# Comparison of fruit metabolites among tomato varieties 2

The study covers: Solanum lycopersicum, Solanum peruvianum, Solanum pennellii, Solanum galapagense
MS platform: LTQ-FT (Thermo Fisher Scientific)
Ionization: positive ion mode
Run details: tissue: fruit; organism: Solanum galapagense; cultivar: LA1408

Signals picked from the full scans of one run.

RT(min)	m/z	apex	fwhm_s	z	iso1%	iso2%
35.81	377.041	8.0e4	12	-	-	-
35.81	818.915	1.6e4	33	-	-	-
35.81	610.213	9.1e3	34	-	-	-
35.81	811.383	7.8e3	19	-	-	-
35.83	309.998	2.1e4	30	-	-	-
35.83	1141.660	9.3e3	20	-	-	-
35.86	207.159	8.7e3	13	-	-	-
35.86	1139.616	6.3e3	18	-	-	-
35.89	679.391	6.0e4	10	1	29	-
35.89	143.118	9.3e3	17	-	-	-
35.91	541.615	1.2e4	20	-	-	-
35.91	612.209	7.2e3	15	-	-	-
35.94	266.233	4.5e4	13	-	-	-
35.94	518.317	2.8e4	11	-	-	-
35.97	266.230	6.8e3	35	-	-	-
35.99	381.036	2.6e4	10	-	-	-
35.99	540.939	1.6e4	33	-	-	-
35.99	518.332	9.0e3	8	-	-	-
36.02	382.029	1.7e4	32	-	-	-
36.05	377.042	8.5e4	26	-	-	-
36.05	271.188	1.0e4	28	-	-	-
36.05	780.522	6.8e3	20	-	-	-
36.05	540.621	6.8e3	10	-	-	-
36.08	810.398	3.0e4	40	1	48	-
36.08	198.185	1.1e4	37	-	-	-
36.08	811.437	8.0e3	17	-	-	-
36.08	1119.691	6.6e3	13	-	-	-
36.08	1124.647	5.9e3	18	-	-	-
36.14	327.006	3.2e4	15	-	-	-
36.14	142.098	3.2e4	10	-	-	-
36.14	329.003	2.8e4	13	-	-	-
36.14	541.617	1.5e4	20	-	-	-
36.14	545.945	1.2e4	15	3	82	-
36.17	308.001	1.6e4	18	-	-	-
36.19	249.206	4.0e4	50	-	-	-
36.22	266.233	4.2e4	18	-	-	-
36.22	376.049	5.3e3	10	-	-	-
36.25	271.188	1.1e4	8	-	-	-
36.27	331.002	3.6e4	15	-	-	-
36.27	253.086	3.0e4	25	-	-	-
36.27	468.309	1.9e4	8	-	-	-
36.27	143.118	1.2e4	49	-	-	-
36.30	382.029	1.6e4	11	-	-	-
36.30	239.212	1.4e4	102	-	-	-
36.33	142.098	3.3e4	24	-	-	-
36.33	309.998	2.0e4	25	-	-	-
36.33	376.209	6.0e3	10	-	-	-
36.33	810.962	4.7e3	15	-	-	-
36.36	489.285	1.4e4	7	-	-	-
36.36	380.042	8.9e3	27	-	-	-
36.36	611.275	5.2e3	19	-	-	-
36.36	378.049	4.2e3	12	-	-	-
36.38	811.402	1.3e4	19	2	70	-
36.38	812.422	8.8e3	17	-	-	-
36.38	377.046	6.9e3	17	-	-	-
36.41	540.955	7.6e3	26	-	-	-
36.41	609.311	7.5e3	12	-	-	-
36.41	309.993	6.0e3	27	-	-	-
36.44	381.036	2.6e4	51	-	-	-
36.47	540.939	1.3e4	12	-	-	-
36.50	236.184	6.9e4	7	-	-	-
36.50	308.001	2.0e4	33	-	-	-
36.50	1124.647	5.3e3	16	-	-	-
36.53	295.227	1.7e4	11	-	-	-
36.59	818.915	1.4e4	27	-	-	-
36.59	541.616	1.0e4	14	-	-	-
36.59	1253.533	8.1e3	7	-	-	-
36.59	1119.690	7.3e3	10	-	-	-
36.62	1123.642	1.1e4	22	-	-	-
36.65	253.086	2.5e4	16	-	-	-
36.65	518.317	2.2e4	14	-	-	-
36.65	810.380	1.7e4	49	1	57	-
36.65	273.076	1.7e4	23	-	-	-
36.65	761.579	9.5e3	9	-	-	-
36.67	266.233	3.9e4	27	-	-	-
36.67	541.282	3.3e4	33	-	-	-
36.67	833.519	1.2e4	26	-	-	-
36.70	470.357	1.3e4	25	-	-	-
36.73	382.029	1.5e4	28	-	-	-
36.73	271.188	1.2e4	12	-	-	-
36.76	379.039	8.7e4	25	1	9	-
36.76	810.398	3.3e4	27	-	-	-
36.76	142.098	3.3e4	11	-	-	-
36.76	540.604	2.2e4	131	-	-	-
36.76	730.540	1.4e4	38	-	-	-
36.76	359.757	1.1e4	10	-	-	-
36.79	309.998	1.9e4	38	-	-	-
36.79	673.481	9.0e3	31	-	-	-
36.79	540.932	8.2e3	18	-	-	-
36.79	781.542	7.0e3	15	-	-	-
36.83	253.086	2.4e4	13	-	-	-
36.86	376.288	6.4e3	13	-	-	-
36.89	609.310	5.3e3	15	-	-	-
36.92	377.042	7.4e4	17	-	-	-
36.95	376.023	4.1e3	11	-	-	-
36.98	236.184	7.4e4	10	-	-	-
36.98	759.557	2.7e4	126	-	-	-
36.98	1103.705	1.5e4	9	-	-	-
36.98	540.956	7.1e3	29	-	-	-
36.98	810.951	5.8e3	16	-	-	-
37.01	610.213	8.7e3	62	-	-	-
37.01	1118.686	6.4e3	14	-	-	-
37.04	253.086	2.8e4	16	-	-	-
37.07	382.030	1.7e4	24	-	-	-
37.07	235.176	7.8e3	56	-	-	-
37.09	377.041	8.6e4	13	-	-	-
37.09	478.299	4.0e4	11	-	-	-
37.09	541.617	1.0e4	19	-	-	-
37.12	478.287	8.6e4	11	1	24	-
37.12	236.184	8.2e4	52	-	-	-
37.12	540.604	1.9e4	24	-	-	-
37.12	1141.660	1.0e4	14	-	-	-
37.14	470.358	1.5e4	66	-	-	-
37.17	266.233	4.3e4	6	-	-	-
37.17	309.998	1.9e4	16	-	-	-
37.17	271.188	1.2e4	14	-	-	-
37.17	780.522	6.5e3	23	-	-	-
37.20	810.435	1.3e4	57	-	-	-
37.22	435.275	6.1e4	10	-	-	-
37.28	295.226	2.5e4	7	-	-	-
37.28	810.883	1.6e4	12	-	-	-
37.28	778.520	6.3e3	13	-	-	-
37.31	541.282	3.4e4	91	-	-	-
37.31	540.604	1.9e4	12	-	-	-
37.31	378.020	6.2e3	10	-	-	-
37.31	377.046	6.2e3	13	-	-	-
37.34	142.098	2.7e4	12	-	-	-
37.34	541.616	1.5e4	38	-	-	-
37.34	610.303	5.5e3	17	-	-	-
37.37	284.331	9.7e4	8	-	-	-
37.37	295.227	8.5e4	10	-	-	-
37.37	249.206	3.5e4	45	-	-	-
37.37	313.238	3.4e4	8	-	-	-
37.37	308.001	1.9e4	36	-	-	-
37.37	1103.705	1.5e4	23	-	-	-
37.37	824.567	1.2e4	64	-	-	-
37.37	469.348	1.2e4	55	-	-	-
37.39	266.233	3.8e4	46	-	-	-
37.39	330.264	2.3e4	8	-	-	-
37.39	921.514	2.2e4	10	1	72	-
37.39	354.264	1.2e4	6	-	-	-
37.39	343.266	9.5e3	15	-	-	-
37.42	810.900	2.9e4	177	-	-	-
37.42	381.036	2.6e4	53	-	-	-
37.42	273.076	1.7e4	43	-	-	-
37.42	811.401	1.4e4	13	-	-	-
37.45	309.998	2.0e4	23	-	-	-
37.45	235.226	5.3e3	19	-	-	-
37.48	377.042	9.1e4	34	-	-	-
37.48	235.179	6.2e4	29	-	-	-
37.51	236.184	6.3e4	7	-	-	-
37.51	253.086	2.1e4	17	-	-	-
37.51	271.188	1.0e4	20	-	-	-
37.51	236.178	8.8e3	23	-	-	-
37.51	380.042	8.8e3	89	-	-	-
37.51	610.213	8.1e3	16	-	-	-
37.51	810.603	7.9e3	33	3	184	-
37.54	810.398	3.2e4	33	-	-	-
37.54	142.097	2.5e4	9	-	-	-
37.54	540.939	1.4e4	46	3	61	-
37.54	540.621	1.1e4	30	-	-	-
37.54	1141.656	9.9e3	18	-	-	-
37.54	266.230	7.8e3	24	-	-	-
37.57	382.030	1.9e4	35	-	-	-
37.57	790.560	1.9e4	77	-	-	-
37.57	780.538	1.4e4	97	1	57	-
37.57	607.266	1.4e4	88	-	-	-
37.57	1120.731	1.2e4	28	-	-	-
37.60	780.556	9.6e4	297	1	51	-
37.60	810.379	1.3e4	14	-	-	-
37.60	732.555	1.1e4	21	-	-	-
37.60	609.310	7.4e3	16	-	-	-
37.66	309.998	1.9e4	16	-	-	-
37.66	1139.614	7.9e3	33	-	-	-
37.69	142.098	2.8e4	9	-	-	-
37.69	253.086	2.2e4	32	-	-	-
37.69	308.001	1.7e4	25	-	-	-
37.69	540.937	1.5e4	20	-	-	-
37.69	1101.662	1.1e4	33	-	-	-
37.69	1124.644	8.9e3	37	-	-	-
37.69	540.956	7.2e3	24	-	-	-
37.69	378.019	6.0e3	11	-	-	-
37.72	435.275	2.2e4	7	-	-	-
37.72	540.604	1.6e4	51	3	87	-
37.72	730.540	1.4e4	45	-	-	-
37.72	239.212	1.3e4	72	-	-	-
37.72	526.447	1.2e4	13	-	-	-
37.72	772.569	8.6e3	13	-	-	-
37.72	477.384	6.9e3	15	-	-	-
37.75	477.395	7.4e4	11	1	32	-
37.78	517.387	4.4e4	11	1	35	-
37.78	495.405	1.9e4	8	-	-	-
37.78	273.076	1.9e4	51	-	-	-
37.78	313.238	1.5e4	8	-	-	-
37.78	477.388	1.4e4	8	-	-	-
37.78	761.580	1.2e4	34	-	-	-
37.80	478.287	8.6e4	11	1	24	-
37.80	343.267	9.6e3	32	-	-	-
37.80	517.379	9.1e3	10	-	-	-
37.83	478.300	3.8e4	13	-	-	-
37.83	810.448	7.0e3	14	-	-	-
37.85	610.296	1.2e4	52	-	-	-
37.88	142.098	2.7e4	9	-	-	-
37.88	784.586	1.0e4	46	-	-	-
37.88	235.172	6.6e3	11	-	-	-
37.88	376.023	6.5e3	18	-	-	-
37.88	609.311	5.7e3	24	-	-	-
37.91	381.036	2.3e4	13	-	-	-
37.93	235.182	4.9e4	19	-	-	-
37.93	416.212	3.3e4	13	-	-	-
37.93	609.241	8.1e3	28	-	-	-
37.96	142.098	2.5e4	12	-	-	-
37.96	308.001	2.1e4	24	-	-	-
37.96	810.382	1.4e4	7	-	-	-
37.96	673.482	9.9e3	20	-	-	-
37.99	867.351	7.6e3	9	-	-	-
38.02	867.375	7.7e4	10	1	48	-
38.02	249.206	3.5e4	8	-	-	-
38.02	502.281	2.8e4	10	-	-	-
38.02	358.369	2.4e4	7	-	-	-
38.02	460.271	2.0e4	10	-	-	-
38.02	516.297	1.6e4	12	-	-	-
38.02	432.244	1.2e4	10	-	-	-
38.04	415.207	8.5e4	12	-	-	-
38.04	415.217	4.7e4	7	-	-	-
38.04	1172.779	4.0e4	12	1	53	-
38.04	649.387	3.4e4	12	-	-	-
38.04	299.149	3.3e4	9	-	-	-
38.04	432.233	3.2e4	14	1	37	-
38.04	453.169	2.1e4	14	-	-	-
38.04	1023.457	1.8e4	15	1	56	-
38.04	790.226	1.7e4	12	1	34	47
38.04	846.424	1.5e4	9	-	-	-
38.04	1018.024	1.4e4	9	-	-	-
38.04	810.884	1.1e4	25	-	-	-
38.04	502.274	9.9e3	9	-	-	-
38.04	437.195	9.4e3	10	-	-	-
38.04	1023.519	8.0e3	9	-	-	-
38.07	758.509	5.1e3	12	-	-	-
38.10	379.041	6.5e4	12	-	-	-
38.10	249.206	3.2e4	14	-	-	-
38.10	744.471	2.6e4	7	-	-	-
38.10	377.037	1.6e4	31	-	-	-
38.13	313.238	4.7e4	9	-	-	-
38.16	295.227	2.7e4	16	-	-	-
38.16	921.515	1.6e4	7	-	-	-
38.16	811.402	1.2e4	12	-	-	-
38.19	236.184	7.9e4	25	-	-	-
38.19	142.098	2.8e4	21	-	-	-
38.19	781.540	8.0e3	42	-	-	-
38.22	377.042	8.5e4	52	-	-	-
38.22	370.258	4.4e4	7	1	33	-
38.22	266.233	3.7e4	36	-	-	-
38.22	607.266	1.5e4	46	-	-	-
38.22	791.565	8.1e3	16	-	-	-
38.25	497.312	5.2e4	10	-	-	-
38.25	311.222	3.8e4	7	-	-	-
38.25	515.315	1.9e4	10	-	-	-
38.25	346.259	1.4e4	10	-	-	-
38.25	546.279	1.0e4	18	-	-	-
38.25	779.525	7.9e3	14	-	-	-
38.28	515.323	8.3e4	12	1	32	-
38.28	532.350	5.0e4	10	-	-	-
38.28	937.510	3.2e4	12	1	61	-
38.28	229.144	2.9e4	7	-	-	-
38.28	1086.800	2.0e4	12	-	-	-
38.28	780.539	1.5e4	94	-	-	-
38.28	353.269	1.4e4	9	-	-	-
38.28	1123.600	8.6e3	20	1	109	-
38.34	381.036	2.5e4	28	-	-	-
38.34	975.031	1.5e4	9	-	-	-
38.34	782.562	1.2e4	27	-	-	-
38.40	816.578	1.2e4	25	-	-	-
38.43	235.179	6.4e4	23	-	-	-
38.43	780.523	5.5e3	16	-	-	-
38.46	477.395	2.4e4	11	-	-	-
38.46	381.036	2.4e4	13	-	-	-
38.46	308.001	1.8e4	23	-	-	-
38.46	376.050	6.7e3	44	-	-	-
38.46	778.561	6.0e3	20	-	-	-
38.49	266.233	3.5e4	19	-	-	-
38.49	142.098	2.4e4	17	-	-	-
38.49	778.521	1.0e4	22	-	-	-
38.49	377.046	8.6e3	25	-	-	-
38.49	810.450	7.4e3	18	-	-	-
38.52	249.206	3.1e4	14	-	-	-
38.58	377.042	8.7e4	93	-	-	-
38.58	541.616	1.3e4	32	-	-	-
38.58	760.561	1.1e4	26	-	-	-
38.58	1102.667	9.4e3	14	-	-	-
38.58	379.043	7.1e3	32	-	-	-
38.61	811.439	4.1e3	12	-	-	-
38.64	308.001	1.9e4	7	-	-	-
38.67	778.541	6.5e4	178	-	-	-
38.67	249.206	3.4e4	40	-	-	-
38.67	470.358	1.5e4	12	-	-	-
38.67	378.020	5.5e3	12	-	-	-
38.70	381.036	2.6e4	20	-	-	-
38.70	380.042	7.5e3	30	-	-	-
38.70	758.616	5.3e3	32	-	-	-
38.72	816.578	1.1e4	8	-	-	-
38.72	198.185	9.3e3	19	-	-	-
38.77	759.604	7.4e3	13	-	-	-
38.80	1128.618	3.8e4	11	1	71	-
38.80	1039.678	2.2e4	12	-	-	-
38.80	142.098	2.1e4	14	-	-	-
38.82	520.354	3.1e4	12	-	-	-
38.82	520.311	9.7e3	9	-	-	-
38.85	249.206	2.7e4	9	-	-	-
38.85	1120.735	8.4e3	8	-	-	-
38.88	381.036	2.3e4	6	-	-	-
38.88	540.621	8.7e3	71	-	-	-
38.90	236.184	7.2e4	10	-	-	-
38.90	759.557	3.1e4	64	-	-	-
38.90	382.030	1.9e4	88	-	-	-
38.90	818.917	1.1e4	42	-	-	-
38.93	540.604	1.9e4	43	-	-	-
38.93	609.241	7.8e3	39	-	-	-
38.95	758.586	3.0e4	263	-	-	-
38.95	782.561	1.2e4	11	-	-	-
38.95	810.383	1.2e4	16	2	110	-
38.95	1124.644	6.3e3	37	-	-	-
38.95	345.283	6.3e3	7	-	-	-
38.98	935.652	8.8e3	18	-	-	-
38.98	610.214	8.0e3	28	-	-	-
39.02	236.184	7.9e4	48	-	-	-
39.02	779.545	3.3e4	140	-	-	-
39.02	758.505	5.9e3	11	-	-	-
39.02	810.450	5.4e3	15	-	-	-
39.05	249.206	2.7e4	20	-	-	-
39.05	376.023	6.0e3	23	-	-	-
39.08	308.001	2.0e4	24	-	-	-
39.08	816.577	1.1e4	14	-	-	-
39.08	143.118	1.1e4	21	-	-	-
39.14	811.402	1.4e4	33	-	-	-
39.14	469.348	1.3e4	49	-	-	-
39.14	834.524	1.1e4	15	-	-	-
39.14	812.423	1.0e4	21	-	-	-
39.14	198.185	9.6e3	51	-	-	-
39.14	541.274	7.8e3	18	-	-	-
39.14	755.552	5.1e3	15	-	-	-
39.17	540.604	1.4e4	29	-	-	-
39.20	266.233	3.5e4	15	-	-	-
39.20	917.480	2.6e4	13	-	-	-
39.20	143.118	1.2e4	27	-	-	-
39.20	471.215	1.0e4	13	-	-	-
39.23	434.262	6.2e4	15	-	-	-
39.23	433.254	4.7e4	15	1	27	-
39.23	309.206	2.8e4	7	-	-	-
39.23	1041.535	2.6e4	17	1	56	-
39.23	381.036	2.5e4	17	-	-	-
39.23	379.043	7.1e3	27	-	-	-
39.26	469.355	4.9e4	563	-	-	-
39.26	450.286	4.4e4	19	1	22	-
39.26	353.269	1.7e4	7	-	-	-
39.26	541.616	1.3e4	17	-	-	-
39.26	455.241	1.2e4	17	-	-	-
39.26	1120.733	1.1e4	21	-	-	-
39.26	1190.825	9.4e3	9	-	-	-
39.26	758.617	5.2e3	19	-	-	-
39.29	273.076	1.7e4	63	-	-	-
39.29	778.522	1.2e4	22	-	-	-
39.29	1495.807	8.8e3	17	-	-	-
39.29	378.020	6.3e3	22	-	-	-
39.33	142.098	2.2e4	20	-	-	-
39.33	309.998	2.0e4	30	-	-	-
39.33	782.561	1.4e4	29	-	-	-
39.36	1118.686	1.2e4	25	-	-	-
39.36	540.956	1.0e4	103	-	-	-
39.36	609.312	8.1e3	22	-	-	-
39.36	1140.618	6.7e3	21	-	-	-
39.36	772.570	5.7e3	12	-	-	-
39.39	759.604	6.9e3	32	-	-	-
39.42	732.555	1.6e4	54	-	-	-
39.46	308.001	1.9e4	7	-	-	-
39.46	818.415	1.8e4	52	-	-	-
39.46	810.937	1.3e4	43	-	-	-
39.46	1253.530	8.0e3	16	-	-	-
39.52	379.039	8.2e4	36	-	-	-
39.52	760.578	5.4e4	449	-	-	-
39.52	249.206	2.5e4	11	-	-	-
39.52	273.076	1.5e4	52	-	-	-
39.52	759.590	1.4e4	215	-	-	-
39.54	348.090	5.2e4	6	-	-	-
39.54	347.096	2.0e4	8	-	-	-
39.57	328.249	1.8e4	9	-	-	-
39.57	376.050	5.8e3	14	-	-	-
39.59	346.090	4.3e4	11	-	-	-
39.59	311.222	3.3e4	11	-	-	-
39.59	380.041	6.6e3	51	-	-	-
39.62	381.036	2.7e4	20	-	-	-
39.62	249.206	2.7e4	23	-	-	-
39.62	935.655	6.7e3	7	-	-	-
39.62	810.451	6.2e3	19	-	-	-
39.62	224.186	5.3e3	9	-	-	-
39.64	277.217	7.6e4	7	-	-	-
39.64	1128.620	4.0e4	12	1	58	-
39.64	142.098	2.2e4	16	-	-	-
39.64	1039.678	1.7e4	8	-	-	-
39.67	433.259	1.0e5	17	-	-	-
